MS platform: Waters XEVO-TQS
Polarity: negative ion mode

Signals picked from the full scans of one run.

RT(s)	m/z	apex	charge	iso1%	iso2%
175	136.499	1.4e6	-	-	-
177	60.802	3.6e6	-	-	-
177	173.321	2.2e6	-	-	-
177	133.169	1.9e6	-	-	-
177	255.029	1.7e6	-	-	-
177	219.298	1.5e6	-	-	-
177	292.808	1.3e6	-	-	-
177	207.324	1.2e6	-	-	-
177	62.339	1.2e6	-	-	-
177	218.658	1.1e6	-	-	-
179	60.930	3.9e6	-	-	-
179	325.271	3.1e6	-	-	-
179	297.290	1.6e6	-	-	-
179	236.203	1.5e6	-	-	-
179	208.028	1.4e6	-	-	-
179	189.522	1.4e6	-	-	-
179	97.050	1.2e6	-	-	-
181	325.463	2.5e6	-	-	-
181	283.203	1.7e6	-	-	-
181	61.379	1.1e6	-	-	-
184	135.346	1.7e6	-	-	-
184	159.937	1.4e6	-	-	-
184	208.092	1.1e6	-	-	-
186	95.129	4.0e6	-	-	-
186	96.986	2.2e6	-	-	-
186	134.322	2.0e6	-	-	-
186	292.744	1.9e6	-	-	-
186	132.401	1.7e6	-	-	-
186	255.093	1.6e6	-	-	-
186	136.947	1.5e6	-	-	-
186	235.179	1.4e6	-	-	-
186	339.101	1.4e6	-	-	-
188	147.258	1.9e6	-	-	-
188	232.297	1.8e6	-	-	-
188	236.780	1.5e6	-	-	-
190	310.736	1.9e6	-	-	-
190	159.553	1.8e6	-	-	-
190	283.459	1.5e6	-	-	-
190	159.809	1.5e6	-	-	-
190	282.883	1.5e6	-	-	-
190	168.774	1.4e6	-	-	-
190	297.354	1.1e6	-	-	-
192	296.841	2.9e6	-	-	-
192	135.218	2.0e6	-	-	-
192	283.139	1.7e6	-	-	-
192	296.457	1.4e6	-	-	-
192	173.385	1.3e6	-	-	-
192	213.215	1.3e6	-	-	-
192	282.819	1.2e6	-	-	-
192	314.194	1.1e6	-	-	-
192	190.931	1.1e6	-	-	-
194	296.970	2.3e6	-	-	-
194	146.681	1.1e6	-	-	-
196	329.048	2.5e6	-	-	-
196	169.351	1.2e6	-	-	-
196	136.563	9.0e5	-	-	-
198	168.710	1.7e6	-	-	-
198	147.065	1.7e6	-	-	-
198	61.315	1.5e6	-	-	-
198	219.234	1.3e6	-	-	-
200	240.878	2.1e6	-	-	-
200	297.034	1.8e6	-	-	-
200	154.942	1.8e6	-	-	-
200	123.627	8.2e5	-	-	-
202	94.745	4.3e6	-	-	-
202	219.042	2.2e6	-	-	-
202	313.809	1.2e6	-	-	-
202	255.221	1.2e6	-	-	-
202	212.767	9.6e5	-	-	-
202	313.745	9.6e5	-	-	-
204	134.834	2.1e6	-	-	-
204	204.122	2.0e6	-	-	-
204	154.814	2.0e6	-	-	-
204	60.482	1.4e6	-	-	-
204	313.553	1.4e6	-	-	-
204	292.615	1.3e6	-	-	-
204	234.346	1.2e6	-	-	-
206	324.823	3.1e6	-	-	-
206	365.096	2.9e6	-	-	-
206	324.630	2.3e6	-	-	-
206	325.591	2.2e6	-	-	-
206	313.938	1.5e6	-	-	-
206	283.331	1.3e6	-	-	-
206	283.075	1.2e6	-	-	-
208	230.888	1.7e6	-	-	-
208	255.029	1.4e6	-	-	-
208	314.130	1.3e6	-	-	-
208	255.093	1.1e6	-	-	-
208	311.120	1.1e6	-	-	-
210	94.873	5.1e6	-	-	-
210	311.376	2.0e6	-	-	-
210	236.395	1.1e6	-	-	-
212	205.403	2.6e6	-	-	-
212	324.695	2.1e6	-	-	-
212	96.922	1.5e6	-	-	-
214	310.992	1.9e6	-	-	-
214	136.947	1.9e6	-	-	-
214	314.002	1.8e6	-	-	-
214	283.395	1.5e6	-	-	-
214	297.098	1.2e6	-	-	-
216	294.408	1.8e6	-	-	-
216	296.777	1.7e6	-	-	-
216	233.386	1.5e6	-	-	-
216	296.906	1.5e6	-	-	-
216	283.139	1.5e6	-	-	-
216	134.322	1.5e6	-	-	-
216	135.090	1.5e6	-	-	-
216	219.106	1.5e6	-	-	-
216	529.704	1.4e6	-	-	-
216	219.170	1.4e6	-	-	-
216	169.158	1.2e6	-	-	-
218	190.931	1.7e6	-	-	-
218	514.467	1.2e6	-	-	-
222	60.674	3.5e6	-	-	-
222	132.657	1.8e6	-	-	-
222	297.290	1.5e6	-	-	-
222	310.864	1.5e6	-	-	-
222	155.134	1.2e6	-	-	-
224	407.162	8.7e6	-	-	-
224	407.226	7.5e6	-	-	-
224	406.970	5.2e6	-	-	-
224	406.842	4.4e6	-	-	-
224	147.194	1.8e6	-	-	-
226	407.354	6.3e6	-	-	-
226	146.937	2.9e6	-	-	-
226	146.809	2.5e6	-	-	-
226	94.425	2.4e6	-	-	-
226	325.399	2.4e6	-	-	-
226	147.065	2.1e6	-	-	-
226	155.198	1.8e6	-	-	-
226	311.120	1.6e6	-	-	-
226	60.418	9.5e5	-	-	-
228	95.001	4.4e6	-	-	-
228	95.257	3.1e6	-	-	-
228	255.477	1.9e6	-	-	-
228	235.819	1.9e6	-	-	-
228	338.909	1.9e6	-	-	-
228	314.066	1.7e6	-	-	-
228	155.006	1.6e6	-	-	-
228	232.938	1.6e6	-	-	-
228	311.248	1.6e6	-	-	-
228	224.549	1.4e6	-	-	-
230	173.065	4.3e6	-	-	-
230	94.617	3.9e6	-	-	-
230	325.527	2.5e6	-	-	-
230	147.130	2.4e6	-	-	-
230	136.883	1.3e6	-	-	-
232	61.251	2.9e6	-	-	-
232	283.011	1.6e6	-	-	-
232	314.130	1.5e6	-	-	-
232	134.578	1.3e6	-	-	-
232	313.681	1.1e6	-	-	-
235	134.706	1.9e6	-	-	-
235	219.234	1.7e6	-	-	-
235	313.938	1.4e6	-	-	-
237	255.221	1.5e6	-	-	-
237	134.642	1.1e6	-	-	-
239	314.002	2.3e6	-	-	-
239	313.617	2.0e6	-	-	-
239	283.267	1.7e6	-	-	-
239	325.463	1.7e6	-	-	-
239	194.645	1.6e6	-	-	-
239	218.978	1.3e6	-	-	-
239	240.942	1.2e6	-	-	-
241	95.065	6.3e6	-	-	-
241	194.965	2.3e6	-	-	-
241	168.966	1.9e6	-	-	-
241	195.157	1.9e6	-	-	-
241	194.901	1.5e6	-	-	-
241	212.767	1.3e6	-	-	-
241	219.170	1.3e6	-	-	-
241	134.450	1.1e6	-	-	-
243	310.800	2.2e6	-	-	-
243	154.686	1.9e6	-	-	-
243	194.837	1.7e6	-	-	-
243	311.312	1.6e6	-	-	-
243	311.504	1.2e6	-	-	-
245	146.617	2.9e6	-	-	-
245	155.006	2.8e6	-	-	-
245	116.775	2.6e6	-	-	-
245	146.873	2.4e6	-	-	-
245	154.942	2.0e6	-	-	-
245	136.435	1.8e6	-	-	-
245	254.773	1.0e6	-	-	-
247	94.489	3.1e6	-	-	-
247	172.424	2.5e6	-	-	-
247	146.681	1.9e6	-	-	-
249	255.093	1.8e6	-	-	-
249	136.499	1.6e6	-	-	-
249	195.093	1.4e6	-	-	-
249	514.723	1.2e6	-	-	-
251	147.194	2.8e6	-	-	-
251	255.541	1.4e6	-	-	-
253	194.453	1.7e6	-	-	-
253	218.658	1.4e6	-	-	-
253	190.995	1.2e6	-	-	-
255	297.098	4.8e6	-	-	-
255	94.553	3.7e6	-	-	-
255	314.194	2.1e6	-	-	-
255	155.262	1.4e6	-	-	-
255	313.425	1.4e6	-	-	-
255	203.930	1.2e6	-	-	-
257	296.777	1.3e7	-	-	-
257	296.841	1.3e7	-	-	-
257	296.457	1.2e7	-	-	-
257	296.521	1.1e7	-	-	-
257	296.201	1.0e7	-	-	-
257	296.713	1.0e7	-	-	-
257	296.906	1.0e7	-	-	-
257	296.329	9.7e6	-	-	-
257	296.649	9.3e6	-	-	-
257	296.137	8.0e6	-	-	-
257	593.982	6.7e6	-	-	-
257	296.970	6.6e6	-	-	-
257	297.162	6.4e6	-	-	-
257	297.034	6.4e6	-	-	-
257	594.046	6.0e6	-	-	-
257	593.918	5.5e6	-	-	-
257	297.226	5.2e6	-	-	-
257	594.622	5.2e6	-	-	-
257	297.418	5.1e6	-	-	-
257	297.802	3.1e6	-	-	-
257	297.930	2.7e6	-	-	-
257	297.546	2.6e6	-	-	-
257	297.738	2.4e6	-	-	-
257	297.610	2.1e6	-	-	-
257	146.553	1.9e6	-	-	-
257	313.553	1.8e6	-	-	-
257	194.709	1.8e6	-	-	-
257	194.581	1.6e6	-	-	-
257	339.293	1.5e6	-	-	-
257	194.517	1.5e6	-	-	-
257	232.681	1.5e6	-	-	-
257	234.346	1.1e6	-	-	-
259	310.736	2.0e6	-	-	-
259	218.722	1.9e6	-	-	-
259	147.258	1.4e6	-	-	-
261	61.122	2.8e6	-	-	-
261	514.083	2.7e6	-	-	-
261	154.750	1.8e6	-	-	-
261	62.339	1.4e6	-	-	-
261	155.134	1.4e6	-	-	-
261	335.003	1.2e6	-	-	-
261	596.159	9.7e5	-	-	-
263	195.029	1.8e6	-	-	-
263	155.198	1.6e6	-	-	-
263	123.883	1.4e6	-	-	-
263	203.354	1.3e6	-	-	-
265	94.745	3.7e6	-	-	-
265	172.488	3.3e6	-	-	-
265	154.878	1.7e6	-	-	-
265	311.120	1.6e6	-	-	-
265	314.066	1.2e6	-	-	-
267	172.937	4.2e6	-	-	-
267	234.987	1.5e6	-	-	-
267	233.002	1.5e6	-	-	-
267	159.937	9.1e5	-	-	-
269	212.703	2.4e6	-	-	-
269	173.321	1.8e6	-	-	-
271	219.234	1.8e6	-	-	-
271	136.499	1.5e6	-	-	-
271	61.315	1.3e6	-	-	-
271	225.254	1.1e6	-	-	-
273	61.186	2.8e6	-	-	-
273	233.066	1.9e6	-	-	-
273	204.122	1.5e6	-	-	-
275	324.759	2.3e6	-	-	-
275	283.267	1.9e6	-	-	-
275	282.947	1.5e6	-	-	-
277	212.639	1.7e6	-	-	-
277	207.644	1.5e6	-	-	-
277	224.549	1.5e6	-	-	-
277	206.940	1.1e6	-	-	-
277	283.587	1.1e6	-	-	-
277	212.767	9.7e5	-	-	-
279	513.571	2.7e7	-	-	-
279	516.644	2.3e7	-	-	-
279	516.708	2.1e7	-	-	-
279	516.772	1.5e7	-	-	-
279	516.900	1.1e7	-	-	-
279	517.028	9.4e6	-	-	-
279	516.836	8.6e6	-	-	-
279	517.540	7.8e6	-	-	-
279	517.348	6.7e6	-	-	-
279	517.156	6.6e6	-	-	-
279	517.284	6.0e6	-	-	-
279	598.912	5.9e6	-	-	-
279	517.476	5.7e6	-	-	-
279	599.296	4.6e6	-	-	-
279	599.104	4.6e6	-	-	-
279	599.232	4.3e6	-	-	-
279	536.043	4.0e6	-	-	-
279	310.800	3.3e6	-	-	-
279	599.040	2.6e6	-	-	-
279	536.107	2.4e6	-	-	-
279	132.529	2.2e6	-	-	-
279	225.382	1.7e6	-	-	-
279	224.613	1.3e6	-	-	-
279	239.021	1.0e6	-	-	-
281	224.037	2.3e6	-	-	-
281	234.666	2.3e6	-	-	-
281	297.034	2.2e6	-	-	-
283	310.992	3.0e6	-	-	-
285	207.836	2.4e6	-	-	-
285	234.538	2.3e6	-	-	-
285	234.923	2.0e6	-	-	-
285	283.331	1.9e6	-	-	-
285	214.752	1.7e6	-	-	-
285	218.658	1.6e6	-	-	-
288	512.802	2.0e7	-	-	-
288	292.872	1.7e7	-	-	-
288	293.064	1.6e7	-	-	-
288	292.808	1.5e7	-	-	-
288	293.000	1.5e7	-	-	-
288	513.122	1.5e7	-	-	-
288	513.251	1.5e7	-	-	-
288	292.936	1.3e7	-	-	-
288	292.744	1.3e7	-	-	-
288	292.680	1.1e7	-	-	-
288	221.347	5.8e6	-	-	-
288	292.615	5.3e6	-	-	-
288	236.267	5.2e6	-	-	-
288	236.395	3.4e6	-	-	-
288	292.551	3.4e6	-	-	-
288	232.809	2.9e6	-	-	-
288	311.184	2.7e6	-	-	-
288	294.600	2.5e6	-	-	-
288	223.525	1.7e6	-	-	-
288	294.664	1.7e6	-	-	-
290	172.488	1.9e6	-	-	-
290	294.729	1.8e6	-	-	-
290	295.305	1.7e6	-	-	-
290	137.075	1.6e6	-	-	-
290	214.496	1.2e6	-	-	-
292	512.738	2.4e7	-	-	-
292	511.714	2.4e7	-	-	-
292	512.930	2.1e7	-	-	-
292	512.866	1.9e7	-	-	-
292	512.995	1.8e7	-	-	-
292	513.379	1.8e7	-	-	-
292	513.315	1.8e7	-	-	-
292	511.650	1.4e7	-	-	-
292	513.507	1.2e7	-	-	-
292	232.681	2.9e6	-	-	-
292	136.819	2.8e6	-	-	-
292	221.924	1.6e6	-	-	-
292	189.842	1.4e6	-	-	-
292	283.139	1.4e6	-	-	-
292	235.051	1.4e6	-	-	-
294	203.802	3.8e6	-	-	-
294	207.900	3.0e6	-	-	-
294	203.418	2.9e6	-	-	-
294	207.772	2.1e6	-	-	-
294	147.130	1.9e6	-	-	-
294	234.731	1.7e6	-	-	-
294	208.028	1.5e6	-	-	-
294	232.425	1.4e6	-	-	-
296	147.001	2.6e6	-	-	-
296	133.169	2.4e6	-	-	-
296	283.075	2.3e6	-	-	-
296	221.604	2.1e6	-	-	-
296	297.290	1.8e6	-	-	-
296	234.474	1.6e6	-	-	-
298	213.087	2.6e6	-	-	-
298	173.065	2.4e6	-	-	-
298	234.795	2.2e6	-	-	-
298	232.617	2.1e6	-	-	-
300	221.283	2.8e6	-	-	-
300	133.105	2.8e6	-	-	-
300	172.616	2.4e6	-	-	-
302	498.205	1.7e7	-	-	-
302	123.755	3.3e6	-	-	-
302	213.023	1.8e6	-	-	-
302	135.218	1.8e6	-	-	-
304	498.333	2.0e7	-	-	-
304	497.885	1.9e7	-	-	-
304	498.141	1.8e7	-	-	-
304	498.077	1.8e7	-	-	-
304	498.269	1.8e7	-	-	-
304	497.949	1.7e7	-	-	-
304	498.397	1.7e7	-	-	-
304	498.013	1.6e7	-	-	-
304	497.757	1.6e7	-	-	-
304	498.525	1.6e7	-	-	-
304	498.589	1.4e7	-	-	-
304	498.717	1.2e7	-	-	-
304	498.781	9.4e6	-	-	-
304	498.973	8.2e6	-	-	-
304	499.486	7.0e6	-	-	-
304	499.166	6.8e6	-	-	-
304	498.909	6.7e6	-	-	-
304	499.037	6.6e6	-	-	-
304	496.028	6.1e6	-	-	-
304	499.230	5.4e6	-	-	-
304	495.964	5.3e6	-	-	-
304	499.358	5.2e6	-	-	-
304	496.477	4.8e6	-	-	-
304	497.629	4.7e6	-	-	-
304	496.092	4.2e6	-	-	-
304	495.900	3.3e6	-	-	-
